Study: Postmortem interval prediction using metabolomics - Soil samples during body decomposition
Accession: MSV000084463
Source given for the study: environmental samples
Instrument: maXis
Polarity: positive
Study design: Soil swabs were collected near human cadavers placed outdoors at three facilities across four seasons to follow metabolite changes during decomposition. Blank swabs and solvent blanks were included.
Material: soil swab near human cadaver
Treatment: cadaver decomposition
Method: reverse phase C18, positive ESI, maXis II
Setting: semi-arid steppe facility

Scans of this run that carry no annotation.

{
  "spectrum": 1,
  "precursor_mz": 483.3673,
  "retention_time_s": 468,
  "peak_mz": [173.1166, 189.1187, 201.0891, 208.1088, 213.1401, 229.1474, 265.2466, 297.2754, 464.3611, 465.3535, 480.3397, 481.3003, 481.3521, 483.3665],
  "rel_int": [693, 311, 261, 151, 205, 246, 159, 222, 172, 292, 302, 462, 1000, 700]
}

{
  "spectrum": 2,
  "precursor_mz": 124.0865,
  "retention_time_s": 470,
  "peak_mz": [105.0530, 124.0891],
  "rel_int": [110, 1000]
}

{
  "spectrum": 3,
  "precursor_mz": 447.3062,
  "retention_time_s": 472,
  "peak_mz": [167.0606, 231.0447, 239.1217, 275.2394, 276.2000, 303.1757, 303.2253, 304.2050, 304.2264, 351.2490, 389.1399, 445.2334, 445.3148, 447.3026],
  "rel_int": [178, 167, 125, 121, 121, 141, 781, 167, 180, 115, 113, 444, 165, 1000]
}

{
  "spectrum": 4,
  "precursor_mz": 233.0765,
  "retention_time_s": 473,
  "peak_mz": [232.1054, 233.0172, 233.0735, 233.3132],
  "rel_int": [104, 126, 1000, 27]
}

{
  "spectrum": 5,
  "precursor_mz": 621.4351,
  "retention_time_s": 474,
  "peak_mz": [166.0956, 207.1068, 207.1322, 208.1365, 251.1211, 252.1332, 265.1457, 266.1502, 267.1514, 279.1545, 298.1369, 467.2691, 619.4484, 621.4346],
  "rel_int": [113, 181, 978, 90, 253, 95, 96, 139, 246, 126, 210, 83, 201, 1000]
}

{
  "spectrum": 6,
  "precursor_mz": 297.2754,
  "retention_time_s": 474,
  "peak_mz": [142.1505, 149.0148, 163.1157, 177.1626, 181.1344, 183.1437, 239.2381, 257.2223, 257.2494, 261.2350, 279.1581, 279.1920, 279.2326, 295.2169],
  "rel_int": [357, 316, 382, 271, 291, 251, 256, 291, 437, 276, 422, 301, 1000, 392]
}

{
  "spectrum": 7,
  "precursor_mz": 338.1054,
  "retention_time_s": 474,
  "peak_mz": [95.0843, 97.0692, 109.1032, 127.1096, 152.0919, 161.1336, 164.1011, 165.1571, 176.1452, 231.2111, 245.2312, 263.2269, 336.2624, 338.1063],
  "rel_int": [154, 68, 63, 57, 60, 103, 63, 67, 56, 57, 110, 92, 77, 1000]
}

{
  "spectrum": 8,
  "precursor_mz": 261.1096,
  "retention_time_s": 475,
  "peak_mz": [261.0110, 261.1097],
  "rel_int": [34, 1000]
}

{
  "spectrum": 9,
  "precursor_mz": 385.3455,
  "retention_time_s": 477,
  "peak_mz": [97.0674, 119.0870, 159.1087, 163.1113, 173.0934, 191.1379, 215.1859, 225.1716, 239.1289, 273.2181, 325.2751, 367.3238, 383.2384, 383.3320],
  "rel_int": [191, 143, 323, 154, 178, 269, 171, 139, 167, 161, 228, 614, 338, 1000]
}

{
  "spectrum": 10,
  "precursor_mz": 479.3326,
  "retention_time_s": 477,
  "peak_mz": [137.0984, 155.0949, 224.1139, 247.2069, 279.1911, 293.2022, 308.3077, 319.1827, 382.2513, 461.2707, 461.3444, 477.3203, 477.3638, 479.3289],
  "rel_int": [138, 142, 146, 146, 200, 194, 167, 161, 157, 206, 169, 437, 262, 1000]
}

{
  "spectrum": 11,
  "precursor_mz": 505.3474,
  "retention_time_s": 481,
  "peak_mz": [191.1043, 193.1025, 213.1154, 226.1256, 250.1391, 298.2717, 303.2190, 322.2837, 361.1784, 361.2686, 362.2685, 363.2679, 503.3210, 505.3478],
  "rel_int": [28, 24, 25, 26, 24, 27, 26, 29, 34, 1000, 219, 59, 28, 382]
}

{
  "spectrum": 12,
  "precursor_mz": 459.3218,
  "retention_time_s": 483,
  "peak_mz": [89.1128, 173.0556, 193.1505, 194.0772, 241.1902, 257.2117, 275.1643, 275.1943, 303.1792, 303.2285, 429.2841, 438.3752, 457.2956, 459.3165],
  "rel_int": [19, 25, 19, 20, 29, 20, 24, 19, 20, 100, 27, 21, 23, 1000]
}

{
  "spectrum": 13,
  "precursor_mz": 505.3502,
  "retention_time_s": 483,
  "peak_mz": [99.0830, 133.0972, 168.1375, 177.1156, 194.1629, 235.1111, 275.1104, 275.1796, 361.2707, 362.2720, 402.2402, 491.3669, 503.3476, 505.3506],
  "rel_int": [72, 72, 92, 97, 97, 73, 113, 103, 1000, 315, 93, 88, 112, 741]
}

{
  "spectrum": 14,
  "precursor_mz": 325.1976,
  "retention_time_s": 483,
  "peak_mz": [107.0865, 118.9391, 127.1188, 129.0880, 152.0593, 200.1687, 247.2413, 248.2331, 249.1372, 266.2515, 284.2993, 289.1888, 323.1558, 323.3036],
  "rel_int": [456, 555, 495, 624, 723, 426, 416, 446, 713, 1000, 485, 466, 535, 812]
}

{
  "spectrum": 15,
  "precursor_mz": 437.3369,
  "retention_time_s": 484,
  "peak_mz": [98.0648, 101.0759, 127.1224, 129.0905, 131.0482, 163.1039, 191.1463, 227.1556, 297.2230, 323.2881, 419.3276, 422.3294, 435.3150, 437.3364],
  "rel_int": [50, 31, 31, 68, 40, 30, 31, 31, 31, 32, 34, 35, 66, 1000]
}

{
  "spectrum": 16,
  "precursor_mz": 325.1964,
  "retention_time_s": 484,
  "peak_mz": [156.1362, 161.1321, 184.1685, 208.1397, 218.1832, 252.1713, 265.1935, 271.2129, 289.1757, 291.1924, 307.1895, 309.2269, 323.2931, 325.1988],
  "rel_int": [121, 80, 41, 86, 103, 77, 67, 54, 45, 70, 88, 56, 91, 1000]
}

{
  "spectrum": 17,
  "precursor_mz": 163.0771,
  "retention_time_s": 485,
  "peak_mz": [95.0832, 105.0436],
  "rel_int": [1000, 725]
}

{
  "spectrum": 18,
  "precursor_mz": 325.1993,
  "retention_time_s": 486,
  "peak_mz": [95.0860, 96.0795, 97.0687, 105.0451, 107.0832, 109.1002, 171.1278, 212.0046, 249.2490, 256.2251, 285.2733, 303.2562, 323.2874, 325.1947],
  "rel_int": [155, 114, 85, 114, 92, 79, 97, 81, 97, 84, 90, 72, 134, 1000]
}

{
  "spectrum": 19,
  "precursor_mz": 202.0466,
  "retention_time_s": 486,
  "peak_mz": [137.0846, 184.1255, 202.0447],
  "rel_int": [195, 184, 1000]
}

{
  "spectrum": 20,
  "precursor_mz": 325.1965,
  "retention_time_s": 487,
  "peak_mz": [85.0623, 99.0768, 123.1135, 125.0977, 153.1139, 167.1400, 213.0305, 243.2415, 256.2618, 263.2342, 267.2469, 323.2167, 323.2849, 325.1977],
  "rel_int": [107, 87, 104, 87, 81, 73, 88, 74, 92, 70, 98, 93, 70, 1000]
}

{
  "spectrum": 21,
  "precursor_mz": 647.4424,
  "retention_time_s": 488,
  "peak_mz": [208.1044, 249.1467, 291.1957, 292.1937, 333.2043, 335.1341, 335.1766, 337.1056, 349.2069, 351.2014, 382.1977, 645.4473, 645.4746, 647.4470],
  "rel_int": [79, 360, 1000, 136, 149, 81, 224, 139, 103, 148, 219, 203, 161, 766]
}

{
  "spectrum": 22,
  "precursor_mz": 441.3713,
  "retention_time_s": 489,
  "peak_mz": [83.0836, 109.1047, 123.0686, 143.1009, 191.1716, 232.1837, 239.1655, 241.0809, 266.2572, 321.2583, 323.2869, 329.2537, 439.3274, 441.3660],
  "rel_int": [83, 83, 92, 97, 111, 85, 141, 115, 141, 92, 97, 92, 91, 1000]
}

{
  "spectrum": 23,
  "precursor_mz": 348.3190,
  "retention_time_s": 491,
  "peak_mz": [117.0728, 123.1163, 153.1303, 262.2283, 346.3535, 348.3220],
  "rel_int": [75, 185, 148, 136, 101, 1000]
}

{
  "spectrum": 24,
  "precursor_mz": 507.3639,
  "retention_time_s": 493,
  "peak_mz": [170.1121, 179.1089, 195.0938, 213.1412, 228.1649, 229.1408, 263.2443, 337.2676, 339.2135, 347.2549, 350.2171, 505.3549, 505.4117, 507.3625],
  "rel_int": [91, 125, 155, 104, 246, 93, 92, 84, 91, 95, 79, 187, 87, 1000]
}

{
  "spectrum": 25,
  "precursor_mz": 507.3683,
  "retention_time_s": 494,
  "peak_mz": [119.0846, 129.0255, 194.1209, 198.1412, 213.1428, 227.1650, 235.1269, 279.1527, 337.2670, 347.2194, 361.2751, 505.2059, 505.3708, 507.3641],
  "rel_int": [130, 92, 92, 89, 91, 85, 200, 113, 353, 92, 91, 86, 161, 1000]
}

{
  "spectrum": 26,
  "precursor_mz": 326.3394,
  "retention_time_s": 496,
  "peak_mz": [85.0804, 93.0637, 167.0808, 172.1711, 183.0831, 199.1944, 257.2668, 266.2500, 286.2975, 291.1663, 293.2116, 309.1527, 324.3257, 326.3392],
  "rel_int": [24, 50, 34, 44, 21, 34, 25, 19, 31, 26, 22, 29, 41, 1000]
}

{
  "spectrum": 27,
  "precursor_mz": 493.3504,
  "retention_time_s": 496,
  "peak_mz": [85.0620, 95.0798, 179.1880, 190.1286, 199.1383, 251.1688, 265.2409, 269.2299, 291.1909, 336.2059, 337.2694, 339.2986, 491.3639, 493.3558],
  "rel_int": [271, 457, 276, 271, 326, 312, 262, 507, 425, 258, 357, 462, 796, 1000]
}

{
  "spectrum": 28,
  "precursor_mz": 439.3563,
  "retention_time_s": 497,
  "peak_mz": [109.1000, 161.1335, 163.0709, 173.1332, 199.1390, 205.1589, 232.0952, 269.2340, 278.1409, 279.2084, 297.2319, 401.2835, 421.3997, 437.3621],
  "rel_int": [516, 476, 492, 595, 730, 730, 516, 571, 667, 571, 627, 500, 524, 1000]
}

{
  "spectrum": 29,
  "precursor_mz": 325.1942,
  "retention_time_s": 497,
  "peak_mz": [99.1126, 107.0401, 145.0662, 157.1010, 161.1152, 211.0654, 247.2162, 256.2634, 284.2778, 286.2610, 307.2119, 309.2327, 323.3013, 325.1969],
  "rel_int": [77, 110, 92, 81, 101, 80, 66, 131, 91, 67, 69, 66, 120, 1000]
}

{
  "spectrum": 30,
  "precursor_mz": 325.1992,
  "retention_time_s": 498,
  "peak_mz": [113.0657, 149.1221, 158.0739, 177.1627, 183.9896, 252.1978, 256.2573, 263.2060, 284.2994, 322.7928, 322.8917, 323.2584, 323.2975, 325.1947],
  "rel_int": [155, 85, 83, 80, 130, 85, 286, 130, 155, 68, 60, 108, 331, 1000]
}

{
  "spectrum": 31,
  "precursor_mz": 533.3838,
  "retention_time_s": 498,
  "peak_mz": [133.0523, 181.0844, 209.1268, 217.1485, 224.1857, 245.2257, 256.1981, 261.1069, 263.2135, 374.2805, 389.2753, 531.3447, 531.3923, 533.3819],
  "rel_int": [47, 46, 49, 42, 50, 44, 57, 58, 74, 43, 45, 64, 121, 1000]
}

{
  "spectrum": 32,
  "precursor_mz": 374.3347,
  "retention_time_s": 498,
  "peak_mz": [111.0396, 149.0633, 179.0481, 197.8622, 246.2247, 316.2962, 331.2240, 333.2581, 333.2783, 355.1666, 360.7304, 372.1193, 372.1726, 372.3097],
  "rel_int": [778, 1000, 731, 476, 873, 810, 524, 572, 572, 444, 286, 667, 508, 825]
}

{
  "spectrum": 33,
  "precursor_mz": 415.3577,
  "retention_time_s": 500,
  "peak_mz": [133.0940, 135.1225, 173.1337, 175.1171, 204.1456, 215.1567, 240.1848, 245.1843, 253.1925, 379.3199, 398.3221, 398.3707, 413.3487, 415.3536],
  "rel_int": [51, 39, 51, 46, 41, 44, 48, 49, 43, 65, 42, 41, 45, 1000]
}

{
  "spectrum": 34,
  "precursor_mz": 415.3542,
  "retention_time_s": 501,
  "peak_mz": [113.0905, 137.1370, 161.0972, 174.1052, 175.1101, 179.0940, 197.1265, 229.1646, 369.3287, 397.3251, 413.2564, 413.3525, 413.4068, 415.3519],
  "rel_int": [46, 43, 50, 33, 113, 43, 33, 36, 41, 72, 230, 45, 45, 1000]
}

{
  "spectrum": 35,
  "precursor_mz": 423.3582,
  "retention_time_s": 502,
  "peak_mz": [95.0852, 109.1001, 135.1107, 173.1314, 175.1441, 180.9872, 193.1561, 205.1541, 205.1929, 219.1676, 327.2667, 339.2547, 406.3377, 423.3524],
  "rel_int": [260, 131, 180, 144, 134, 192, 167, 173, 141, 227, 471, 163, 138, 1000]
}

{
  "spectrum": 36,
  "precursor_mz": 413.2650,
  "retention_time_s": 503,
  "peak_mz": [95.0865, 109.1012, 119.0888, 135.0821, 155.1073, 165.1333, 173.1297, 177.1299, 189.1544, 229.1549, 301.1342, 395.3834, 411.2374, 411.3566],
  "rel_int": [505, 332, 370, 418, 326, 304, 353, 310, 364, 304, 614, 359, 571, 1000]
}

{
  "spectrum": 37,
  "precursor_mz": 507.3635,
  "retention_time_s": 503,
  "peak_mz": [202.1203, 213.1544, 229.1373, 298.2728, 313.2626, 323.2915, 325.2494, 337.2729, 365.2781, 431.3406, 491.3813, 505.3229, 505.3835, 507.3636],
  "rel_int": [25, 37, 31, 26, 30, 99, 25, 26, 23, 30, 38, 65, 114, 1000]
}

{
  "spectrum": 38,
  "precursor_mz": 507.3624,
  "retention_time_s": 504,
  "peak_mz": [99.0427, 197.0861, 207.1410, 213.1458, 227.1305, 297.2672, 321.2628, 323.2892, 337.2333, 337.2774, 491.3583, 504.3960, 505.3481, 507.3673],
  "rel_int": [37, 31, 30, 30, 140, 31, 33, 72, 32, 38, 39, 39, 92, 1000]
}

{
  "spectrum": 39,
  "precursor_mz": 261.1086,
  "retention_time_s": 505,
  "peak_mz": [232.1440, 259.1996, 261.1056],
  "rel_int": [66, 108, 1000]
}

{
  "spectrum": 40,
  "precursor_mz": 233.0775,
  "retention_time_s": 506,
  "peak_mz": [232.9282, 233.0080, 233.0741],
  "rel_int": [33, 85, 1000]
}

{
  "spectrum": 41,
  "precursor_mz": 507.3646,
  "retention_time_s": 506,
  "peak_mz": [161.1374, 163.1026, 183.0979, 227.1300, 229.0986, 229.1512, 249.1357, 323.2917, 491.3741, 493.3744, 504.3856, 505.3326, 505.3720, 507.3603],
  "rel_int": [208, 205, 213, 241, 200, 559, 233, 554, 695, 215, 215, 423, 254, 1000]
}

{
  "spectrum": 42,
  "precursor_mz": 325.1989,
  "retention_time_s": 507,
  "peak_mz": [112.0851, 183.1029, 189.1144, 192.1893, 208.1724, 211.1688, 246.0731, 251.1750, 265.2626, 267.2587, 269.2196, 309.2315, 323.2977, 325.1961],
  "rel_int": [123, 107, 107, 109, 133, 131, 89, 79, 79, 131, 103, 125, 252, 1000]
}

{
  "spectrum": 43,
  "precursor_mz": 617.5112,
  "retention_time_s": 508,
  "peak_mz": [119.0778, 253.1952, 263.2381, 271.2447, 279.2053, 319.2245, 335.2145, 491.3365, 505.4299, 520.4046, 525.4482, 615.3939, 615.4542, 617.5062],
  "rel_int": [44, 47, 47, 54, 48, 109, 87, 42, 59, 44, 71, 97, 246, 1000]
}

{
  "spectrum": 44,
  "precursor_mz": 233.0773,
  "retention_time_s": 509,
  "peak_mz": [230.8481, 233.0755],
  "rel_int": [40, 1000]
}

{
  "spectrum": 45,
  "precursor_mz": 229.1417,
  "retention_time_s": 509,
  "peak_mz": [97.1039, 149.0563, 189.0861, 227.0710, 229.1416],
  "rel_int": [577, 595, 189, 216, 1000]
}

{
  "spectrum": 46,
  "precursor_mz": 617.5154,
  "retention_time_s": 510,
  "peak_mz": [95.0860, 179.1728, 279.2439, 319.2240, 320.2281, 335.2271, 353.2696, 506.4070, 519.4356, 599.4956, 614.4567, 615.4573, 615.4680, 617.5110],
  "rel_int": [74, 50, 40, 110, 66, 50, 46, 49, 52, 83, 43, 388, 380, 1000]
}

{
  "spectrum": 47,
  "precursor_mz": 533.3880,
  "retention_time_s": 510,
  "peak_mz": [99.0805, 161.1334, 248.1348, 248.1978, 249.1489, 255.1253, 280.1810, 282.1812, 293.2209, 319.3072, 335.2501, 417.2210, 531.3577, 533.3873],
  "rel_int": [61, 74, 69, 77, 80, 63, 70, 72, 73, 63, 62, 67, 142, 1000]
}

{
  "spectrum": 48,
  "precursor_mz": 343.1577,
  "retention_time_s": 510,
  "peak_mz": [102.0928, 105.0313, 109.1031, 113.1265, 163.0770, 199.1797, 262.1692, 265.2563, 266.2115, 285.3010, 323.1371, 341.2086, 341.2556, 341.3561],
  "rel_int": [151, 680, 205, 175, 1000, 157, 145, 281, 181, 245, 163, 221, 224, 828]
}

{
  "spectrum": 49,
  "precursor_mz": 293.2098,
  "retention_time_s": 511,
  "peak_mz": [109.0616, 137.1226, 151.0476, 151.1130, 155.1100, 163.1029, 188.0980, 199.1491, 231.2148, 259.1945, 275.2067, 277.1679, 291.2798, 293.2058],
  "rel_int": [166, 161, 170, 282, 210, 124, 191, 121, 121, 142, 154, 121, 166, 1000]
}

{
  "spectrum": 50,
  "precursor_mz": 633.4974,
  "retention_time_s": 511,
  "peak_mz": [275.1980, 277.2081, 279.2309, 321.2820, 323.2901, 337.2739, 338.2733, 353.2610, 354.2721, 615.5092, 616.4922, 616.5139, 617.5031, 631.4630],
  "rel_int": [433, 319, 585, 317, 294, 765, 419, 987, 327, 919, 521, 469, 462, 1000]
}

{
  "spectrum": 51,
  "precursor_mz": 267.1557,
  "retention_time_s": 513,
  "peak_mz": [161.1274, 249.1370, 251.1914, 267.1560],
  "rel_int": [89, 136, 116, 1000]
}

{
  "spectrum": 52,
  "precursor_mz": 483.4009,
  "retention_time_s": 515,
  "peak_mz": [158.1194, 185.1530, 201.1244, 201.1487, 202.1450, 294.2777, 297.2879, 323.2082, 323.2983, 324.2643, 324.2979, 325.2978, 465.3566, 481.3565],
  "rel_int": [157, 348, 179, 1000, 327, 155, 169, 155, 821, 234, 274, 282, 282, 184]
}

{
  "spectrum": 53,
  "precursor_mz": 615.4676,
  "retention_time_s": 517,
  "peak_mz": [117.0906, 157.0926, 163.1169, 167.1454, 277.2187, 297.2283, 319.2347, 321.2140, 333.1580, 333.2050, 335.2206, 613.4213, 613.4896, 615.4731],
  "rel_int": [181, 125, 133, 131, 165, 125, 141, 126, 125, 172, 184, 168, 128, 1000]
}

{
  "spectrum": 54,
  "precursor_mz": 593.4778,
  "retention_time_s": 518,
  "peak_mz": [163.1201, 173.1355, 183.1287, 207.1346, 267.1604, 275.1962, 293.2155, 295.2526, 297.2685, 311.2260, 335.2068, 590.4095, 591.3644, 591.4484],
  "rel_int": [160, 155, 165, 187, 184, 234, 282, 163, 184, 193, 231, 248, 171, 1000]
}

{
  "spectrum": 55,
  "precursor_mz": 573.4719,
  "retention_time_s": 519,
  "peak_mz": [97.0640, 98.0574, 189.1150, 189.1635, 223.1379, 277.1996, 289.1854, 293.2117, 294.2060, 296.2297, 318.1731, 557.4274, 571.4379, 573.4802],
  "rel_int": [167, 146, 131, 115, 173, 129, 166, 386, 126, 122, 199, 117, 319, 1000]
}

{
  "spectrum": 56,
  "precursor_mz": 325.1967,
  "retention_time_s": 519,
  "peak_mz": [97.0669, 175.1180, 184.0938, 307.2827, 323.1053, 323.2224, 323.3025, 323.3723, 325.1947],
  "rel_int": [148, 54, 66, 122, 151, 131, 142, 37, 1000]
}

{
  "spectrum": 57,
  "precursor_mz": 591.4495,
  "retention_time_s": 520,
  "peak_mz": [137.1228, 193.1204, 275.1968, 291.1931, 293.2081, 293.2485, 295.2112, 295.2262, 295.2611, 297.2709, 309.2372, 589.4047, 589.4601, 591.4485],
  "rel_int": [221, 299, 243, 233, 325, 152, 170, 216, 260, 180, 346, 248, 303, 1000]
}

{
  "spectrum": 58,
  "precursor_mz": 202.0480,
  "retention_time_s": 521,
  "peak_mz": [176.0863, 187.0392, 202.0486],
  "rel_int": [45, 26, 1000]
}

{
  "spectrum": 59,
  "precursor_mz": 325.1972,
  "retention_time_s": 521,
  "peak_mz": [115.0793, 239.0919, 241.0840, 256.2627, 269.1424, 273.1654, 307.2372, 307.2664, 323.2510, 325.1976],
  "rel_int": [107, 87, 47, 101, 79, 95, 75, 95, 166, 1000]
}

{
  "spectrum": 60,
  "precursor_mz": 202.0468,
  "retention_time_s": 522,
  "peak_mz": [101.7873, 174.0513, 202.0457],
  "rel_int": [101, 106, 1000]
}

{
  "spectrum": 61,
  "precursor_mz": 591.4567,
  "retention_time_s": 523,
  "peak_mz": [207.1379, 277.2123, 293.2504, 295.2626, 298.1406, 309.2459, 321.2904, 335.2546, 337.2836, 589.2677, 589.3979, 589.4384, 589.4832, 591.4594],
  "rel_int": [439, 357, 341, 452, 337, 585, 287, 289, 457, 267, 394, 548, 324, 1000]
}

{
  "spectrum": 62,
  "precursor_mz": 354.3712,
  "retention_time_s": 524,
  "peak_mz": [99.0624, 112.0884, 177.1278, 185.1209, 279.2103, 281.7442, 283.3022, 284.2982, 285.3065, 329.2890, 352.3119, 352.3630, 354.3710],
  "rel_int": [27, 47, 36, 36, 50, 16, 24, 38, 25, 27, 31, 163, 1000]
}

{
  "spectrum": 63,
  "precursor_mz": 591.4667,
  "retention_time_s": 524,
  "peak_mz": [207.0947, 207.1360, 291.1942, 293.2043, 293.2426, 295.2549, 306.1995, 309.2449, 310.2453, 321.2635, 335.2240, 337.2432, 337.2820, 589.4410],
  "rel_int": [546, 801, 478, 558, 406, 395, 418, 1000, 673, 570, 494, 406, 410, 602]
}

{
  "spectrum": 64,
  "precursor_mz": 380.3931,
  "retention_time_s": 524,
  "peak_mz": [83.0721, 114.0808, 179.1494, 197.1324, 198.1899, 212.1490, 219.0979, 240.2377, 305.2337, 333.2049, 362.3236, 378.2799, 378.3156, 380.3879],
  "rel_int": [89, 83, 83, 89, 77, 70, 83, 111, 102, 95, 86, 62, 102, 1000]
}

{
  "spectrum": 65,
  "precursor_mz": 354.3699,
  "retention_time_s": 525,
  "peak_mz": [89.1123, 149.1425, 170.1502, 268.2545, 277.7795, 278.2298, 282.1537, 284.3051, 312.3189, 319.3152, 339.3205, 352.2381, 352.3457, 354.3740],
  "rel_int": [82, 72, 87, 72, 90, 85, 80, 79, 91, 90, 79, 106, 153, 1000]
}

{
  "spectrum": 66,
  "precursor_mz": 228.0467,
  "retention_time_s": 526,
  "peak_mz": [121.1004, 127.0799, 151.1138, 191.1799, 192.1525, 193.1592, 200.1998, 209.1249, 209.1530, 210.1593, 211.0936, 211.1293, 226.1133, 228.0451],
  "rel_int": [134, 117, 188, 109, 167, 137, 134, 216, 855, 112, 156, 153, 158, 1000]
}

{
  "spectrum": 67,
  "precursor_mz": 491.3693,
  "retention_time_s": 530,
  "peak_mz": [95.0837, 98.9874, 106.0549, 207.1384, 213.1522, 213.1855, 236.1996, 241.2272, 331.2612, 345.2710, 346.2531, 430.3654, 489.3929, 491.3677],
  "rel_int": [60, 73, 63, 146, 80, 156, 62, 64, 68, 104, 69, 62, 67, 1000]
}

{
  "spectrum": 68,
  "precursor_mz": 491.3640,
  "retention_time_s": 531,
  "peak_mz": [117.0620, 191.0935, 213.1490, 214.1335, 238.1343, 238.1733, 238.2151, 321.2780, 331.2646, 343.9931, 345.2725, 474.4454, 475.3837, 491.3654],
  "rel_int": [119, 124, 165, 114, 119, 134, 182, 139, 182, 129, 199, 117, 190, 1000]
}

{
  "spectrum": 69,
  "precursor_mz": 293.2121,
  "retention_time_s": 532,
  "peak_mz": [97.0431, 101.0574, 133.1016, 150.1090, 151.0833, 151.1159, 165.0845, 223.1354, 259.2069, 266.2216, 277.2169, 278.2264, 279.1455, 291.1932],
  "rel_int": [897, 853, 618, 765, 588, 618, 867, 1000, 706, 573, 985, 720, 397, 456]
}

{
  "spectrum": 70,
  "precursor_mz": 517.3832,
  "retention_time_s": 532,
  "peak_mz": [167.1143, 180.1444, 224.1729, 229.1298, 238.1656, 259.1723, 261.1461, 291.1963, 376.1655, 403.3810, 422.2887, 515.3713, 515.4127, 517.3818],
  "rel_int": [30, 30, 40, 30, 35, 32, 39, 46, 44, 30, 37, 35, 37, 1000]
}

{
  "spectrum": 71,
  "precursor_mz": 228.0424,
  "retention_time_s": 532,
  "peak_mz": [97.1016, 100.0465, 109.0929, 121.0649, 171.1430, 208.0359, 209.1436, 228.0405],
  "rel_int": [143, 258, 265, 229, 247, 165, 276, 1000]
}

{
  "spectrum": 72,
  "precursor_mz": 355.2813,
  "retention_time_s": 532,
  "peak_mz": [125.1346, 127.0600, 165.0704, 175.1465, 183.1157, 227.1624, 229.1059, 273.1646, 353.1939, 353.3153, 355.2785],
  "rel_int": [99, 151, 67, 107, 90, 119, 113, 76, 80, 136, 1000]
}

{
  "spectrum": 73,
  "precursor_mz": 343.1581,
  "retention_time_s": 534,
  "peak_mz": [105.0336, 125.1010, 163.0778, 164.0674, 223.1518, 266.2578, 281.2135, 289.1837, 301.2327, 302.7657, 325.2328, 339.2809, 341.2589, 341.3612],
  "rel_int": [252, 112, 1000, 121, 93, 119, 119, 121, 164, 147, 128, 95, 154, 444]
}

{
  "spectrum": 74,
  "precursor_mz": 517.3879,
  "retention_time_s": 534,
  "peak_mz": [98.0950, 129.0566, 214.1510, 215.1585, 235.1343, 238.1891, 253.1880, 289.1931, 340.2588, 361.2627, 442.3408, 515.2748, 515.3429, 515.3729],
  "rel_int": [649, 973, 878, 581, 811, 649, 919, 1000, 649, 757, 730, 973, 716, 757]
}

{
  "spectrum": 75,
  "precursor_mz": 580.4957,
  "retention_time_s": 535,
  "peak_mz": [240.1974, 277.2208, 298.2405, 299.2676, 316.2059, 316.2370, 323.2944, 353.2697, 561.4549, 562.4738, 577.4746, 578.3760, 578.4625, 580.5000],
  "rel_int": [491, 283, 308, 105, 113, 172, 453, 171, 147, 149, 192, 110, 131, 1000]
}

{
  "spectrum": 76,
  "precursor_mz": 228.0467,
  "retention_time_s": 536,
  "peak_mz": [85.0677, 109.0858, 109.1038, 127.0779, 127.1049, 127.9309, 129.0490, 146.0597, 151.1033, 191.1485, 209.1222, 209.1529, 216.9845, 228.0445],
  "rel_int": [84, 77, 134, 91, 113, 35, 106, 92, 56, 118, 199, 331, 51, 1000]
}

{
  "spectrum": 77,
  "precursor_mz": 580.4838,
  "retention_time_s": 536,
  "peak_mz": [125.0974, 189.1117, 240.1945, 241.1977, 269.1837, 277.2119, 295.2133, 298.2261, 316.2419, 323.2890, 324.2916, 563.4501, 577.4218, 577.4711],
  "rel_int": [329, 298, 1000, 542, 254, 373, 316, 473, 351, 379, 436, 282, 270, 260]
}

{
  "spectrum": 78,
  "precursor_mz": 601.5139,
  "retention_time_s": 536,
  "peak_mz": [161.0858, 165.0839, 227.1623, 245.2396, 269.2412, 320.1872, 321.2074, 323.2921, 335.2563, 343.2091, 365.1447, 525.4578, 599.5018, 601.5187],
  "rel_int": [110, 98, 114, 83, 86, 83, 93, 170, 90, 110, 229, 96, 200, 1000]
}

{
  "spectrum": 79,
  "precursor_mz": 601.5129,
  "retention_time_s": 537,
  "peak_mz": [159.1194, 207.1298, 213.1774, 227.1535, 227.1779, 283.2301, 365.1360, 366.1426, 375.2359, 391.2875, 598.4950, 599.4418, 599.5421, 601.5172],
  "rel_int": [56, 44, 44, 55, 38, 43, 43, 43, 37, 37, 38, 67, 39, 1000]
}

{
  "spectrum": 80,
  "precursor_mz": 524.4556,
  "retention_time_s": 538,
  "peak_mz": [224.1466, 224.1947, 225.2011, 227.1615, 238.1766, 240.1950, 242.2113, 260.2187, 277.2173, 298.3433, 337.2758, 506.4554, 507.4421, 507.4784],
  "rel_int": [156, 721, 111, 157, 153, 247, 1000, 119, 138, 104, 211, 299, 141, 185]
}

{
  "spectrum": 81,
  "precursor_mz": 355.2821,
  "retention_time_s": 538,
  "peak_mz": [152.1448, 154.1558, 180.1140, 201.1655, 231.2630, 267.1417, 277.2076, 279.2104, 337.2694, 353.1476, 353.3694, 355.2841],
  "rel_int": [96, 104, 90, 29, 154, 106, 108, 110, 135, 69, 67, 1000]
}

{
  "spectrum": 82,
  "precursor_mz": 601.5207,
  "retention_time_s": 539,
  "peak_mz": [173.1352, 175.1590, 197.1443, 225.1489, 261.2619, 275.2299, 295.2619, 319.2688, 324.2590, 344.2483, 365.1415, 599.4216, 599.4747, 601.5181],
  "rel_int": [68, 52, 46, 40, 52, 40, 42, 58, 41, 38, 41, 53, 45, 1000]
}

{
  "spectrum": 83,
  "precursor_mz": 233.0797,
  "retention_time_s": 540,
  "peak_mz": [216.1462, 233.0816],
  "rel_int": [114, 1000]
}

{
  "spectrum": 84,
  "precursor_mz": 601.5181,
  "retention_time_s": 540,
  "peak_mz": [109.1043, 127.1092, 183.1317, 237.2215, 249.1854, 273.2561, 285.2509, 310.2730, 347.2987, 365.1352, 581.4781, 583.4803, 599.4777, 601.5204],
  "rel_int": [63, 70, 66, 66, 64, 60, 64, 69, 71, 73, 69, 65, 123, 1000]
}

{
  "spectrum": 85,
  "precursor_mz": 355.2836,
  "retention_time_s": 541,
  "peak_mz": [113.1303, 135.1102, 193.7883, 222.0415, 231.2008, 261.2321, 277.2234, 284.2780, 312.2399, 337.2466, 337.2727, 353.3783],
  "rel_int": [568, 765, 370, 1000, 605, 420, 580, 457, 938, 494, 617, 629]
}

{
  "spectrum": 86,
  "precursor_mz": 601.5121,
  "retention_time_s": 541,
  "peak_mz": [164.1180, 173.0914, 176.1365, 179.1479, 195.1246, 227.1584, 261.0987, 269.2219, 270.2554, 365.1342, 489.3931, 547.4576, 599.4288, 601.5176],
  "rel_int": [45, 40, 47, 82, 54, 83, 41, 64, 44, 201, 40, 62, 97, 1000]
}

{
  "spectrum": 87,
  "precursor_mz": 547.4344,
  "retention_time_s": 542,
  "peak_mz": [115.0699, 118.0849, 121.0652, 157.0690, 175.1002, 175.1202, 233.1798, 263.2195, 271.1994, 277.1956, 293.1966, 319.2185, 367.1696, 547.4352],
  "rel_int": [96, 52, 50, 58, 49, 75, 88, 87, 47, 50, 56, 156, 53, 1000]
}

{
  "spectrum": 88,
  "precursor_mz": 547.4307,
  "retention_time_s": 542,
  "peak_mz": [123.0748, 169.0899, 179.1163, 277.2146, 291.1689, 291.1945, 295.2173, 319.2207, 320.2374, 337.1005, 431.3165, 504.4557, 545.4374, 547.4287],
  "rel_int": [41, 44, 40, 43, 85, 109, 47, 269, 40, 90, 47, 41, 46, 1000]
}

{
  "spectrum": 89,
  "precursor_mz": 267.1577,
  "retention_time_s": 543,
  "peak_mz": [139.0460, 139.1155, 155.1083, 209.1173, 215.1396, 223.2063, 249.1571, 251.2008, 267.1551],
  "rel_int": [134, 188, 185, 54, 210, 185, 188, 427, 1000]
}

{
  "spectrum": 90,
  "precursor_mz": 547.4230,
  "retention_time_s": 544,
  "peak_mz": [95.0849, 117.0938, 175.1326, 233.1684, 251.1927, 265.1870, 271.1741, 285.2214, 291.1902, 295.1685, 319.2172, 320.2256, 337.1054, 545.3311],
  "rel_int": [436, 497, 557, 339, 400, 497, 364, 388, 1000, 351, 594, 351, 624, 351]
}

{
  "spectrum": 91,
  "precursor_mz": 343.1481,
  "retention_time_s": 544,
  "peak_mz": [105.0327, 163.0430, 163.0707, 164.0486, 164.0828, 252.2050, 275.2332, 283.2645, 309.2007, 341.2749, 341.3550],
  "rel_int": [320, 224, 1000, 113, 101, 91, 111, 167, 99, 130, 89]
}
